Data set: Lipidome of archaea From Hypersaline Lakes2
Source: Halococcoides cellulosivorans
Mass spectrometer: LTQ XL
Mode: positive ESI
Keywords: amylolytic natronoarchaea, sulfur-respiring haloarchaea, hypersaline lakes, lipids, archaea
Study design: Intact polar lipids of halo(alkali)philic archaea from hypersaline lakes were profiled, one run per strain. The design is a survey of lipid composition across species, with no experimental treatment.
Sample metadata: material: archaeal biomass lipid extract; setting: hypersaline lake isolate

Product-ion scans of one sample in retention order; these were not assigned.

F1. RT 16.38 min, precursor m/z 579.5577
mzs = [327.3216, 385.4216, 133.1591, 341.3456, 177.1591, 221.1292, 491.4258, 535.5193, 384.8178, 309.2114, 328.2993, 386.3023, 265.1845, 383.3592, 297.3312, 342.3631, 339.3943, 536.5555, 492.4558, 239.2375, 447.4151, 117.0814]
intensities = [100, 38, 36, 26, 25, 20, 18, 14, 13, 13, 12, 12, 9, 7, 7, 7, 5, 4, 4, 4, 3, 2]

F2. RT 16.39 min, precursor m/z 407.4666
mzs = [360.3037, 361.3655, 362.4335]
intensities = [100, 26, 3]

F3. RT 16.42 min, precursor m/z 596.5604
mzs = [579.6180, 580.5866, 577.4939, 578.7008, 327.3290, 385.3934]
intensities = [100, 32, 28, 15, 4, 2]

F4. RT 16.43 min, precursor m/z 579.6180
mzs = [327.2960, 385.2286, 133.1389, 177.1957, 341.2374, 221.2182, 491.4945, 535.5117, 297.3344, 386.3753, 309.2603, 328.3415, 265.1623, 383.2413, 339.3160, 239.2926, 342.3788, 283.2863, 536.5666, 492.5992, 447.4551, 490.7593, 161.1309, 489.5097, 561.0018, 533.5751, 178.2100]
intensities = [100, 53, 36, 28, 26, 19, 16, 14, 11, 11, 11, 10, 10, 9, 6, 6, 5, 5, 4, 4, 3, 3, 2, 2, 2, 2, 2]

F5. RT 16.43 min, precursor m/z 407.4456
mzs = [360.4457, 361.4170, 362.3676]
intensities = [100, 21, 3]

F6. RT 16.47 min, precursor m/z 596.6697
mzs = [579.5470, 580.4852, 577.5541, 578.7491, 327.3026, 385.3872]
intensities = [100, 38, 38, 21, 4, 2]

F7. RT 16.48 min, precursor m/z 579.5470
mzs = [327.3101, 385.2598, 133.1674, 177.2298, 341.2969, 221.1522, 491.5741, 383.3416, 386.3115, 328.2363, 535.5494, 309.2484, 265.1864, 239.2805, 492.4352, 536.5170, 342.2828, 533.5817, 447.4800, 223.2471, 134.1757, 559.3900]
intensities = [100, 46, 35, 27, 26, 16, 15, 13, 12, 11, 11, 10, 8, 5, 5, 4, 4, 4, 3, 3, 2, 2]

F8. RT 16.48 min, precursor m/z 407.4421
mzs = [360.4240, 361.4248, 362.3978]
intensities = [100, 23, 4]

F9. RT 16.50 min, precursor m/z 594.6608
mzs = [577.5070, 578.4756, 579.5334, 309.3737, 327.3339, 575.5349]
intensities = [100, 32, 16, 6, 4, 2]

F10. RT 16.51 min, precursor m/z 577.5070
mzs = [327.2755, 383.2803, 339.3408, 177.1035, 221.2639, 489.5496, 533.5051, 384.3974, 328.3320, 309.3185, 265.2039, 471.4459, 283.3327, 534.6025, 490.5478, 239.1423, 340.4026, 559.0007, 445.4461, 195.2478, 310.3285]
intensities = [100, 45, 31, 25, 23, 17, 15, 14, 14, 11, 10, 5, 5, 5, 4, 4, 4, 3, 3, 3, 2]

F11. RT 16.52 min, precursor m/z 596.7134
mzs = [579.6193, 577.4704, 580.6700, 578.6484, 327.3933, 385.4123]
intensities = [100, 42, 31, 17, 4, 2]

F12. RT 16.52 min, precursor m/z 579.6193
mzs = [327.2328, 385.3199, 177.0984, 341.3663, 221.1486, 491.4803, 328.4031, 383.2785, 265.1662, 535.5314, 309.2706, 386.4235, 339.3724, 297.2889, 489.4006, 239.1411, 283.2437, 533.5519, 492.5420, 195.1556, 536.6673, 178.1902, 295.3319, 222.2110, 340.2582, 223.2099]
intensities = [100, 44, 29, 26, 19, 14, 14, 14, 12, 12, 11, 10, 8, 6, 6, 5, 5, 5, 4, 3, 3, 3, 2, 2, 2, 2]

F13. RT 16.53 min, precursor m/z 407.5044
mzs = [360.4111, 361.4002, 362.4258]
intensities = [100, 23, 3]

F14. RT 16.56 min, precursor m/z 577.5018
mzs = [327.2422, 383.2740, 133.0891, 177.1506, 339.3660, 489.4817, 221.1262, 533.5405, 328.3398, 309.2159, 265.2524, 239.0177, 384.2904, 490.5143, 277.3327, 283.2670, 534.5636, 340.3633, 296.3141, 139.1496, 471.4648]
intensities = [100, 36, 33, 30, 20, 18, 18, 14, 12, 12, 11, 9, 7, 6, 6, 5, 4, 3, 3, 3, 2]

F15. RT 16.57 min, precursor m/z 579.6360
mzs = [327.3006, 385.4114, 341.2336, 221.1714, 383.3010, 491.5526, 309.2757, 535.5954, 328.2871, 265.2105, 339.3144, 489.5755, 297.2489, 386.4585, 384.4411, 283.2743, 342.2155, 239.2661, 533.4911, 492.5423, 536.6028, 490.7627, 223.1828, 534.5026, 447.4859]
intensities = [100, 40, 24, 19, 15, 15, 12, 12, 12, 10, 8, 8, 7, 7, 6, 5, 5, 5, 5, 4, 4, 3, 2, 2, 2]

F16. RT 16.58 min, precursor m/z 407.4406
mzs = [405.3630, 390.4040, 389.4210, 391.3544, 363.3003, 323.2510, 195.1466, 388.4230, 398.3629, 374.7103, 353.3828, 344.3972, 239.2989, 236.2786, 277.9636, 347.2191, 328.3732]
intensities = [100, 91, 69, 62, 59, 51, 45, 37, 32, 30, 29, 28, 27, 26, 24, 21, 19]

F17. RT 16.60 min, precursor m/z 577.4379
mzs = [327.1949, 383.2213, 133.0954, 177.1878, 221.1549, 339.2701, 489.4489, 328.2608, 533.4929, 309.3179, 384.3494, 265.2202, 283.3085, 239.1986, 340.2578, 277.3416, 534.4532, 490.4961, 295.3215, 195.1515, 151.1943, 266.3160, 125.1425, 560.2971, 471.7248, 558.0706]
intensities = [100, 44, 32, 25, 21, 18, 15, 14, 13, 12, 10, 9, 7, 6, 5, 5, 5, 4, 4, 3, 3, 2, 2, 2, 2, 2]

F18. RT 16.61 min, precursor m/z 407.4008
mzs = [360.4323, 362.4262]
intensities = [100, 3]

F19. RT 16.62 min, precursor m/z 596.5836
mzs = [579.4890, 577.5223, 580.5107, 578.4664, 327.3071]
intensities = [100, 50, 33, 19, 4]

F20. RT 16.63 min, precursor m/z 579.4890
mzs = [327.2689, 385.3284, 341.1326, 221.1599, 491.4848, 383.4423, 309.2119, 328.3289, 535.5258, 339.2923, 265.2366, 489.4774, 297.2177, 533.4874, 386.3679, 239.2881, 283.3168, 492.5524, 342.3309, 536.5756, 222.1868, 134.0841, 534.8250, 178.1299, 253.0750, 117.1089]
intensities = [100, 37, 21, 18, 16, 12, 11, 11, 11, 10, 10, 9, 9, 7, 7, 6, 5, 4, 4, 3, 3, 2, 2, 2, 2, 2]

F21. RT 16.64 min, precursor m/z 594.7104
mzs = [577.4830, 578.5280, 579.6381, 327.4027, 309.3744, 507.4113, 310.3867]
intensities = [100, 37, 14, 5, 4, 4, 2]

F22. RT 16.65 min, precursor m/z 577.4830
mzs = [327.2468, 383.2279, 133.1172, 177.1717, 339.2440, 489.4593, 221.1938, 309.3250, 384.3789, 328.4095, 533.4600, 295.3376, 265.1933, 283.2217, 534.6315, 340.3156, 195.2417, 239.1653, 277.3368, 490.3572, 471.3316, 310.2416, 425.3611]
intensities = [100, 43, 34, 28, 27, 22, 20, 13, 13, 13, 12, 9, 9, 7, 7, 7, 4, 4, 4, 4, 4, 3, 2]

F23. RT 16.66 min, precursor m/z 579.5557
mzs = [327.2569, 133.1337, 385.3212, 177.1694, 221.1577, 341.3815, 328.2686, 383.3100, 491.5306, 265.1502, 309.1859, 535.5546, 339.3322, 386.2476, 340.7611, 489.4930, 533.3748, 297.3590, 239.1339, 492.5641, 342.2825, 536.5084, 490.6875, 447.5282, 222.1420, 253.0796]
intensities = [100, 43, 37, 30, 22, 19, 15, 15, 13, 13, 12, 12, 11, 9, 8, 8, 7, 7, 6, 5, 4, 4, 4, 4, 3, 2]

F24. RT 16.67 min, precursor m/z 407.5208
mzs = [360.3872]
intensities = [100]

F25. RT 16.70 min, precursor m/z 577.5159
mzs = [327.2198, 383.2247, 133.1170, 177.1707, 339.2050, 221.1599, 489.4276, 533.5988, 328.3072, 309.2333, 384.2522, 534.4729, 239.2672, 283.2628, 340.3427, 490.3717, 559.3714, 277.3056, 137.1771, 151.1543, 134.1731, 310.1328]
intensities = [100, 34, 26, 26, 18, 18, 17, 12, 9, 9, 6, 5, 5, 5, 4, 4, 3, 3, 3, 2, 2, 2]

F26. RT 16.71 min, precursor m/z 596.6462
mzs = [579.4770, 577.4454, 580.5286, 578.4930, 327.2439, 385.3348]
intensities = [100, 49, 37, 18, 5, 2]

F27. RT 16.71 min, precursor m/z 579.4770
mzs = [327.3087, 385.3965, 133.1027, 177.1977, 341.3314, 221.1870, 383.3015, 491.5893, 328.3210, 309.2312, 386.3419, 384.7633, 535.5847, 265.2690, 339.3373, 239.2415, 489.5709, 283.2988, 533.5547, 492.5729, 342.2663, 536.6271, 534.6393, 134.1335, 117.1490, 222.2071, 195.1784, 561.3137]
intensities = [100, 35, 34, 28, 19, 19, 18, 15, 12, 11, 11, 11, 10, 10, 8, 7, 7, 5, 5, 4, 3, 3, 3, 3, 3, 2, 2, 2]

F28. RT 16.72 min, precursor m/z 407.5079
mzs = [360.3459, 361.3841]
intensities = [100, 23]

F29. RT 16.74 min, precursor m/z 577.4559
mzs = [327.2546, 383.2473, 177.1464, 339.3927, 221.2037, 489.5420, 309.3013, 533.6177, 328.3938, 384.4205, 265.2634, 490.5849, 239.2492, 340.3762, 283.2683, 559.0231, 125.1551, 470.9674, 534.5337, 310.1538, 161.1680]
intensities = [100, 31, 24, 20, 18, 17, 12, 9, 9, 8, 8, 6, 5, 5, 4, 4, 4, 3, 3, 3, 2]

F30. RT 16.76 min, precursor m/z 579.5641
mzs = [327.2527, 385.3068, 133.0968, 177.1231, 341.3060, 221.1553, 328.2322, 383.2741, 491.4712, 309.2772, 535.5184, 265.1334, 386.3714, 297.2897, 339.2784, 489.4586, 239.2228, 533.5182, 283.1340, 492.5414, 384.2357, 490.4201, 342.4236, 134.1549, 447.5275, 561.0847, 536.5344, 223.2277]
intensities = [100, 42, 34, 27, 26, 22, 16, 14, 14, 12, 11, 10, 10, 9, 8, 6, 5, 5, 5, 5, 4, 4, 4, 4, 3, 3, 2, 2]

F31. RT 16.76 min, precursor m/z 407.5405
mzs = [360.3583, 405.3715]
intensities = [100, 3]

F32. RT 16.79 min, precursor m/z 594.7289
mzs = [577.4451, 579.5880, 578.5470, 507.3915, 327.3232, 368.4039]
intensities = [100, 43, 37, 6, 4, 2]

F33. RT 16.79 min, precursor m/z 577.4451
mzs = [327.3342, 383.2641, 177.2023, 339.2664, 489.5347, 533.5099, 221.1397, 328.3929, 309.3399, 265.2524, 384.3886, 295.3044, 239.2068, 283.3144, 559.4092, 471.2641, 490.4987, 534.5576, 178.2259, 125.1365, 445.5110, 175.1882, 557.7007, 517.1531]
intensities = [100, 39, 26, 26, 20, 17, 16, 12, 12, 10, 9, 7, 7, 6, 5, 5, 4, 3, 3, 3, 2, 2, 2, 2]

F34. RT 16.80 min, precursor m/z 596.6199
mzs = [579.5291, 577.5327, 580.5413, 578.4918, 327.2358]
intensities = [100, 39, 32, 13, 4]

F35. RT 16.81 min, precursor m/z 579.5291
mzs = [327.2139, 385.3559, 133.1328, 177.1267, 341.2147, 221.1158, 491.4757, 328.2092, 535.5392, 383.3376, 309.2853, 265.1067, 297.2470, 386.3497, 384.7155, 339.3898, 342.2977, 239.1904, 489.5484, 283.2465, 492.5411, 536.5545, 533.6170, 490.6505, 534.6020, 447.2518, 117.1491, 222.1720]
intensities = [100, 39, 33, 29, 26, 19, 18, 14, 11, 11, 11, 9, 9, 9, 8, 7, 6, 5, 5, 5, 4, 4, 4, 3, 3, 2, 2, 2]

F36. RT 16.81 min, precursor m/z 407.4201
mzs = [360.4323, 361.4209, 405.2304, 362.4010]
intensities = [100, 23, 6, 3]

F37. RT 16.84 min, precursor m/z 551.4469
mzs = [327.2933, 357.2982, 133.1312, 313.2618, 463.3865, 221.1610, 507.4699, 358.4015, 328.2516, 265.2563, 309.3181, 283.3262, 419.4108, 464.5289, 508.5969, 161.1378, 531.4253, 310.2277, 225.1843, 445.1906, 178.1429]
intensities = [100, 64, 44, 32, 30, 23, 18, 14, 12, 11, 11, 11, 6, 5, 4, 3, 3, 3, 3, 3, 3]

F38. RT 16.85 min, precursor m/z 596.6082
mzs = [579.5472, 577.4953, 580.5634, 578.4991, 327.2855]
intensities = [100, 34, 32, 13, 3]

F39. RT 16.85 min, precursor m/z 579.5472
mzs = [327.3224, 385.3354, 341.2251, 177.1467, 491.4744, 221.1988, 309.2213, 328.2225, 535.4384, 383.3560, 265.2429, 384.7221, 283.2449, 386.3616, 239.2543, 339.3924, 536.4457, 342.2682, 533.5465, 492.5727, 490.7309, 489.5304, 117.1526, 561.2718, 253.2645]
intensities = [100, 41, 32, 30, 19, 19, 13, 13, 12, 12, 10, 10, 8, 7, 7, 7, 4, 4, 4, 3, 3, 3, 3, 2, 2]

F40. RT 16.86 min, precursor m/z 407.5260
mzs = [360.3762, 361.3781, 405.2439, 362.4090]
intensities = [100, 26, 8, 3]

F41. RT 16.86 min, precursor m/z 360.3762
mzs = [325.5493, 249.2977]
intensities = [100, 48]

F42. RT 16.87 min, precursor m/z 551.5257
mzs = [327.3087, 357.2122, 313.3071, 463.5357, 221.2132, 309.2782, 507.5117, 358.3524, 328.3538, 265.2765, 269.2191, 464.5610, 314.2992, 239.2165, 533.3876, 508.6913, 531.5391, 419.4763, 505.3199, 178.2019, 223.2477]
intensities = [100, 74, 50, 28, 21, 18, 17, 16, 13, 11, 9, 8, 7, 5, 4, 4, 3, 3, 3, 2, 2]

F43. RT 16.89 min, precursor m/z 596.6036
mzs = [579.5475, 580.4857, 577.5634, 578.7880, 327.3239, 385.3229]
intensities = [100, 31, 29, 20, 4, 2]

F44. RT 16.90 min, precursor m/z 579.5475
mzs = [327.2383, 385.1724, 133.1447, 341.1827, 177.1733, 491.3887, 309.2204, 221.1293, 535.3882, 328.2742, 386.3491, 265.1745, 297.2324, 383.3339, 283.2138, 492.5069, 342.4200, 239.2110, 533.5648, 489.4633, 253.1441, 447.3460, 536.5812, 134.1617, 473.2535]
intensities = [100, 58, 34, 32, 28, 21, 16, 15, 13, 13, 12, 11, 10, 10, 6, 6, 5, 5, 4, 4, 3, 3, 3, 2, 2]

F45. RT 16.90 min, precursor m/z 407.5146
mzs = [405.2298, 389.2610, 239.2269]
intensities = [100, 5, 2]

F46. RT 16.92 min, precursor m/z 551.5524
mzs = [327.3126, 357.2301, 133.1263, 313.2675, 177.1845, 463.3968, 221.2553, 507.4363, 358.4078, 309.3131, 265.2116, 269.2943, 328.3445, 239.2979, 283.3345, 117.1145, 464.5225, 508.5361, 419.5070, 445.2433]
intensities = [100, 60, 42, 34, 30, 25, 21, 20, 15, 13, 12, 11, 9, 7, 6, 5, 5, 5, 3, 2]

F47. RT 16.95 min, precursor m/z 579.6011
mzs = [327.3066, 385.4011, 341.2282, 177.1646, 491.5001, 221.1585, 535.5601, 309.3114, 328.2353, 297.2889, 265.2403, 384.7036, 383.2777, 386.3968, 339.3569, 239.2260, 492.5052, 342.4090, 489.5457, 533.6508, 117.0868, 536.5032, 310.2068]
intensities = [100, 53, 31, 30, 24, 19, 13, 13, 11, 11, 10, 10, 9, 8, 7, 6, 5, 4, 4, 3, 2, 2, 2]

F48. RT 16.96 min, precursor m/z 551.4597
mzs = [327.3380, 357.2600, 133.1391, 313.3008, 463.4922, 221.2746, 507.5425, 358.4180, 309.3468, 269.2741, 328.3615, 508.6774, 464.4615, 239.2617, 117.1601, 225.2540, 419.3866, 161.2050, 222.2685, 401.0857, 533.2309, 205.0506, 310.3041]
intensities = [100, 67, 39, 39, 23, 23, 19, 12, 11, 11, 9, 7, 7, 5, 5, 3, 3, 3, 3, 3, 2, 2, 2]

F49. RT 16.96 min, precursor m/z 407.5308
mzs = [360.3997, 405.3680]
intensities = [100, 10]

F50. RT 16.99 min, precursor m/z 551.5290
mzs = [327.2643, 357.2901, 313.3429, 133.1126, 177.1213, 463.4527, 221.1932, 507.5414, 358.2600, 265.1740, 309.2589, 328.2235, 239.2127, 464.5414, 283.2703, 314.3511, 508.5682, 419.4823, 161.1777, 532.9236, 445.2959, 401.0819, 134.1606, 223.1860, 178.0811, 225.2698]
intensities = [100, 61, 41, 37, 30, 27, 22, 17, 13, 12, 12, 11, 6, 5, 4, 4, 4, 4, 3, 2, 2, 2, 2, 2, 2, 2]

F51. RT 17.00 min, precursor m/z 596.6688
mzs = [579.5016, 580.4739, 577.5853, 578.7144, 327.2754, 368.4460]
intensities = [100, 37, 25, 15, 3, 2]
